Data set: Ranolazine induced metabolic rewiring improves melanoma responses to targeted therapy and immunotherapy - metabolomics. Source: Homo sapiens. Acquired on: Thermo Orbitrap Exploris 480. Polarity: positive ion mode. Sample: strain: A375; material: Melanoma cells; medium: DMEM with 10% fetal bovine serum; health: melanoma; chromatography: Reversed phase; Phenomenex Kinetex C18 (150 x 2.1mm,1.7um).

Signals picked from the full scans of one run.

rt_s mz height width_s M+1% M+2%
227 230.140 6.1e5 1 - -
227 103.955 4.8e5 1 - -
227 224.989 2.9e5 1 - -
227 799.544 1.9e5 1 - -
228 248.148 1.1e6 5 - -
228 411.740 9.5e5 3 50 -
228 401.747 9.2e5 2 - -
228 264.132 8.2e5 2 - -
228 400.242 6.1e5 2 - -
228 318.792 6.0e5 1 - -
228 505.749 5.7e5 3 - -
228 364.798 5.1e5 2 - -
228 405.824 4.5e5 2 - -
228 403.743 4.3e5 2 - -
228 423.759 4.2e5 3 - -
228 313.929 4.0e5 4 - -
228 398.767 3.7e5 3 - -
228 415.132 3.3e5 2 - -
228 374.105 3.3e5 2 - -
228 410.751 2.9e5 3 - -
228 467.207 1.2e6 1 - -
228 392.733 1.1e6 2 46 -
228 183.982 1.0e6 3 - -
228 449.727 1.0e6 2 - -
228 493.730 9.9e5 1 45 -
228 122.964 9.3e5 3 - -
228 405.740 9.3e5 3 65 -
228 169.006 9.2e5 4 - -
228 161.995 8.9e5 3 - -
228 430.748 8.9e5 1 59 -
228 432.764 8.6e5 2 51 -
228 167.986 7.7e5 3 - -
228 288.889 7.7e5 2 - -
228 386.733 6.4e5 2 - -
228 414.254 6.3e5 2 - -
228 197.001 6.1e5 2 - -
228 424.749 6.0e5 1 - -
228 474.211 6.0e5 2 84 -
228 379.251 5.9e5 1 - -
228 128.951 5.8e5 2 - -
228 222.033 5.8e5 2 - -
228 478.330 5.5e5 2 - -
228 443.756 5.4e5 2 53 -
228 332.911 5.2e5 2 - -
228 464.723 4.9e5 2 - -
228 491.713 4.9e5 2 - -
228 392.793 4.6e5 2 - -
228 333.931 4.3e5 2 - -
228 206.018 3.8e5 4 - -
228 346.666 3.2e5 2 - -
228 157.974 3.0e5 4 - -
228 81.047 2.6e5 2 - -
228 187.981 2.5e5 2 - -
228 486.721 2.4e5 2 - -
228 117.028 1.1e6 4 - -
228 132.035 1.0e6 2 - -
228 125.536 9.9e5 4 - -
228 428.269 9.7e5 3 60 -
228 99.011 9.1e5 3 - -
228 87.004 8.7e5 4 - -
228 119.528 7.6e5 3 - -
228 113.029 7.1e5 1 - -
228 145.955 6.4e5 2 - -
228 67.996 6.3e5 3 - -
228 392.742 6.2e5 2 - -
228 153.993 5.8e5 2 - -
228 100.932 5.1e5 2 - -
228 167.013 5.0e5 1 - -
228 72.937 5.0e5 1 - -
228 254.645 4.9e5 2 - -
228 131.032 4.7e5 2 - -
228 327.919 4.6e5 2 - -
228 291.885 4.6e5 2 - -
228 473.713 4.5e5 3 - -
228 504.721 4.5e5 3 - -
228 501.234 4.2e5 2 - -
228 92.014 4.1e5 2 - -
228 429.715 4.0e5 2 - -
228 119.028 3.8e5 4 - -
228 290.887 3.7e5 2 - -
228 219.033 3.3e5 3 - -
228 357.824 3.3e5 1 - -
228 411.252 2.8e5 3 - -
228 424.766 2.7e5 3 - -
228 245.956 2.0e5 2 - -
228 211.011 1.9e5 4 - -
229 226.012 1.0e6 2 - -
229 203.022 8.9e5 3 - -
229 492.721 8.6e5 2 48 -
229 343.286 8.5e5 5 - -
229 142.991 8.4e5 2 - -
229 92.504 7.8e5 2 - -
229 117.530 7.1e5 4 - -
229 100.014 6.0e5 2 - -
229 127.979 5.7e5 4 - -
229 444.764 5.7e5 2 72 -
229 175.492 5.6e5 4 - -
229 286.892 5.5e5 2 - -
229 270.106 4.7e5 2 - -
229 184.002 4.6e5 4 - -
229 392.259 4.4e5 4 70 -
229 379.725 4.3e5 2 - -
229 108.023 4.2e5 4 - -
229 425.756 4.2e5 2 - -
229 143.981 3.9e5 3 - -
229 456.168 3.7e5 5 - -
229 331.914 3.5e5 3 - -
229 147.971 2.8e5 3 - -
229 405.750 2.6e5 3 - -
229 487.220 2.4e5 2 - -
229 178.006 2.3e5 2 - -
229 114.964 9.7e5 4 - -
229 399.740 9.2e5 3 - -
229 185.983 8.3e5 4 - -
229 140.962 8.2e5 2 - -
229 89.011 7.8e5 4 - -
229 413.756 7.7e5 2 - -
229 117.960 6.7e5 5 - -
229 113.519 6.4e5 1 - -
229 113.528 6.2e5 2 - -
229 213.946 6.1e5 3 - -
229 96.961 4.5e5 4 - -
229 131.022 4.4e5 3 - -
229 406.251 2.4e5 2 - -
229 208.015 2.3e5 3 - -
229 378.243 1.9e5 2 - -
229 234.132 1.2e6 4 - -
229 196.017 1.2e6 4 - -
229 139.041 8.6e5 2 - -
229 91.009 7.8e5 2 - -
229 107.020 7.7e5 2 - -
229 158.986 7.7e5 5 - -
229 133.530 5.2e5 2 - -
229 69.994 5.0e5 2 - -
229 84.081 4.7e5 4 - -
229 120.026 4.6e5 2 - -
229 155.987 4.2e5 4 - -
229 248.649 4.2e5 3 - -
229 413.780 3.7e5 3 - -
229 443.256 3.6e5 2 - -
229 98.016 3.6e5 5 - -
229 120.526 3.3e5 3 - -
229 157.006 2.9e5 3 - -
229 201.991 2.9e5 3 - -
229 401.267 2.3e5 2 - -
229 393.244 2.0e5 3 - -
229 407.258 2.0e5 3 - -
230 167.013 1.1e6 1 - -
230 169.977 1.0e6 3 - -
230 421.266 9.3e5 2 - -
230 408.759 8.2e5 4 46 -
230 415.763 6.7e5 3 - -
230 98.014 6.4e5 4 - -
230 429.213 6.3e5 2 - -
230 101.509 5.7e5 3 - -
230 249.593 5.5e5 3 - -
230 96.515 5.4e5 2 - -
230 504.345 5.2e5 2 - -
230 450.228 4.5e5 2 - -
230 178.991 3.8e5 4 - -
230 352.291 3.4e5 2 - -
230 164.991 3.3e5 4 - -
230 92.006 3.3e5 2 - -
230 143.963 2.9e5 2 - -
230 387.234 2.8e5 2 - -
230 119.025 5.3e5 4 - -
230 131.034 3.3e5 3 - -
230 441.277 3.2e5 2 - -
230 119.514 3.0e5 2 - -
230 343.788 3.0e5 5 - -
230 196.994 2.8e5 4 - -
230 206.014 2.3e5 4 - -
230 115.964 1.0e6 1 - -
230 100.011 6.0e5 7 - -
230 112.967 3.8e5 4 - -
230 83.038 2.8e5 4 - -
230 83.039 2.5e5 2 - -
230 300.921 2.3e5 1 - -
230 119.523 1.9e5 4 - -
231 151.035 1.1e6 4 - -
231 172.006 8.8e5 5 - -
231 91.006 8.1e5 4 - -
231 113.029 6.6e5 1 - -
231 82.022 4.1e5 2 - -
231 131.023 3.2e5 5 - -
231 96.553 3.2e5 2 - -
231 296.966 3.2e5 2 - -
231 124.087 2.4e5 2 - -
231 115.979 1.8e5 4 - -
231 128.019 1.8e5 2 - -
231 239.237 1.6e5 2 - -
231 123.040 8.0e5 5 - -
231 94.546 7.7e5 3 - -
231 234.634 3.5e5 4 - -
231 102.553 3.0e5 3 - -
231 174.999 2.9e5 4 - -
231 193.930 2.7e5 9 - -
231 255.939 2.5e5 4 - -
231 153.033 2.2e5 3 - -
231 718.539 2.0e5 2 - -
231 146.497 1.6e5 3 - -
231 77.001 1.5e5 3 - -
231 95.044 1.1e6 5 - -
231 74.531 4.3e5 4 - -
231 385.754 3.3e5 3 - -
231 163.491 2.7e5 3 - -
231 107.517 2.7e5 3 - -
231 165.983 1.9e5 4 - -
231 289.927 1.3e5 2 - -
231 101.012 1.3e5 2 - -
231 118.029 1.2e5 2 - -
231 115.964 9.7e5 5 - -
231 104.542 5.9e5 6 - -
231 83.536 4.0e5 3 - -
232 227.407 8.5e5 2 - -
232 417.847 2.5e5 3 - -
232 230.890 2.1e5 4 - -
232 371.264 1.8e5 3 - -
232 152.036 1.1e5 4 - -
232 140.991 1.1e5 3 - -
232 82.022 7.5e5 4 - -
232 154.486 5.8e5 5 - -
232 234.957 4.1e5 10 - -
232 143.959 3.7e5 2 - -
232 90.028 2.5e5 2 - -
232 249.939 1.2e5 5 - -
232 399.771 9.6e4 3 - -
232 94.546 7.9e5 4 - -
232 91.028 5.6e5 5 - -
232 99.531 5.4e5 5 - -
232 143.997 4.6e5 5 - -
232 312.943 4.2e5 5 - -
232 102.533 2.7e5 6 - -
232 131.055 2.3e5 5 - -
232 441.189 2.1e5 4 - -
232 164.067 1.6e5 3 - -
232 103.050 1.4e5 4 - -
233 139.018 4.9e5 5 - -
233 104.030 4.8e5 4 - -
233 97.991 3.1e5 6 - -
233 92.522 2.2e5 4 - -
233 277.860 2.2e5 3 - -
233 103.032 1.8e5 2 - -
233 116.962 1.2e5 5 - -
233 83.517 3.3e5 3 - -
233 84.960 2.5e5 4 - -
233 320.884 2.3e5 5 - -
233 154.986 2.0e5 3 - -
233 115.016 1.8e5 3 - -
233 93.504 1.8e5 5 - -
233 316.891 1.3e5 3 - -
233 82.019 1.2e5 4 - -
233 226.146 1.1e5 2 - -
233 174.953 8.2e5 5 - -
233 318.887 7.8e5 5 - -
233 70.013 6.2e5 6 - -
233 123.049 4.5e5 3 - -
233 213.983 3.4e5 6 - -
233 132.004 3.0e5 8 - -
233 74.032 2.7e5 4 - -
233 308.858 1.2e5 2 - -
233 131.930 4.5e5 3 - -
233 79.018 2.3e5 2 - -
233 174.957 2.1e5 4 - -
233 302.914 1.6e5 2 - -
233 138.495 1.3e5 4 - -
233 101.071 1.3e5 4 - -
233 69.045 9.1e4 3 - -
234 170.961 2.2e5 1 - -
234 261.888 1.7e5 2 - -
234 262.120 1.6e5 4 - -
234 112.021 1.6e5 1 - -
234 133.927 1.4e5 2 - -
234 359.149 1.4e5 26 - -
234 285.298 9.7e4 2 - -
234 173.957 8.7e4 3 - -
234 215.980 1.4e5 3 - -
234 169.046 1.4e5 2 - -
234 165.994 1.0e5 8 - -
234 112.112 6.7e4 7 - -
234 194.975 6.2e4 1 - -
234 199.975 2.7e5 4 - -
234 282.910 2.2e5 6 - -
234 184.003 1.2e5 2 - -
234 213.946 5.9e4 2 - -
234 193.989 2.1e5 8 - -
234 201.976 1.7e5 2 - -
234 130.492 9.9e4 5 - -
235 173.030 4.1e5 12 - -
235 113.029 2.2e5 2 - -
235 114.017 1.4e5 2 - -
235 115.527 9.0e4 8 - -
235 120.025 6.8e4 2 - -
235 239.200 5.2e4 2 - -
235 155.070 5.0e4 7 - -
236 217.105 7.1e4 2 - -
236 119.514 6.5e4 3 - -
236 236.957 5.3e4 5 - -
236 130.533 1.1e6 4 - -
236 143.959 1.4e5 5 - -
236 610.184 1.1e5 8 - -
236 519.139 8.3e4 2 - -
236 182.991 7.9e4 2 - -
236 267.196 6.4e4 2 - -
236 142.086 6.3e4 2 - -
236 270.243 5.4e4 2 - -
236 173.078 5.4e4 3 - -
236 149.988 6.4e5 12 - -
236 125.530 2.0e5 9 - -
236 115.522 6.6e4 7 - -
237 167.999 9.1e5 9 - -
237 86.060 6.0e4 2 - -
237 159.121 5.2e4 3 - -
237 99.014 1.0e6 2 - -
237 156.991 5.4e5 4 - -
237 137.037 1.8e5 8 - -
237 127.972 1.1e5 10 - -
237 179.064 6.5e4 19 - -
237 143.034 6.4e4 2 - -
237 94.547 1.4e5 4 - -
237 113.518 8.4e4 2 - -
237 155.974 7.1e4 5 - -
237 198.149 5.6e4 4 - -
237 178.991 2.8e5 11 - -
237 119.029 1.5e5 4 - -
237 150.988 8.6e4 9 - -
237 247.468 7.1e4 8 - -
237 92.014 5.9e4 4 - -
238 126.972 9.2e5 7 - -
238 105.016 2.3e5 9 - -
238 193.504 1.3e5 3 - -
238 131.035 9.1e4 4 - -
238 166.004 6.8e4 3 - -
238 169.002 5.8e4 2 - -
238 96.515 1.2e5 3 - -
238 93.504 8.7e4 2 - -
238 275.960 7.0e4 5 - -
238 279.159 6.2e4 5 - -
238 142.991 5.5e4 2 - -
238 227.410 2.6e5 3 - -
238 140.951 1.8e5 8 - -
238 125.964 1.3e5 8 - -
238 403.215 6.6e4 6 - -
238 117.523 6.4e4 6 - -
238 103.032 5.4e4 2 - -
238 118.050 5.2e4 8 - -
238 420.259 5.0e4 2 - -
238 108.962 8.3e4 6 - -
238 101.012 5.4e4 5 - -
239 96.011 1.8e5 8 - -
239 255.195 5.9e4 3 - -
239 112.021 4.9e4 2 - -
239 99.014 9.2e5 2 - -
239 68.993 8.4e5 2 - -
239 181.996 1.8e5 2 - -
239 168.999 1.4e5 7 - -
239 166.991 1.0e5 8 - -
239 171.101 7.8e4 4 - -
239 163.018 5.6e4 4 - -
239 312.253 5.1e4 12 - -
239 234.634 5.1e4 3 - -
239 383.204 4.8e4 4 - -
240 247.943 2.8e5 8 - -
240 85.076 1.4e5 1 - -
240 200.766 1.1e5 6 - -
240 325.921 6.4e4 12 - -
240 164.084 5.1e4 6 - -
240 406.241 5.0e4 5 - -
240 118.528 1.1e6 19 - -
240 98.015 2.1e5 1 - -
240 267.195 5.5e4 4 - -
240 125.055 4.9e4 3 - -
240 116.976 5.7e4 5 - -
240 199.029 7.0e5 7 - -
240 105.520 2.9e5 1 - -
240 89.505 1.8e5 3 - -
240 117.026 1.2e5 9 - -
240 172.991 1.1e5 9 - -
240 204.045 7.9e4 9 - -
241 143.040 4.8e5 23 - -
241 176.013 4.6e5 10 - -
241 98.014 1.9e5 2 - -
241 161.050 1.6e5 12 - -
241 191.001 6.7e4 7 - -
241 411.021 6.3e4 2 - -
241 432.528 6.1e4 2 - -
241 161.494 5.2e4 1 - -
241 130.008 6.2e5 13 - -
241 111.522 4.4e5 7 - -
241 171.034 1.5e5 12 - -
241 148.019 2.2e5 9 - -
241 200.033 6.4e4 5 - -
241 179.991 6.3e4 19 - -
241 119.029 1.3e5 4 - -
241 238.463 7.6e4 6 - -
242 227.408 2.3e5 5 - -
242 275.938 6.7e4 8 - -
242 174.957 5.6e4 5 - -
242 185.023 4.9e4 3 - -
242 90.507 8.3e5 1 - -
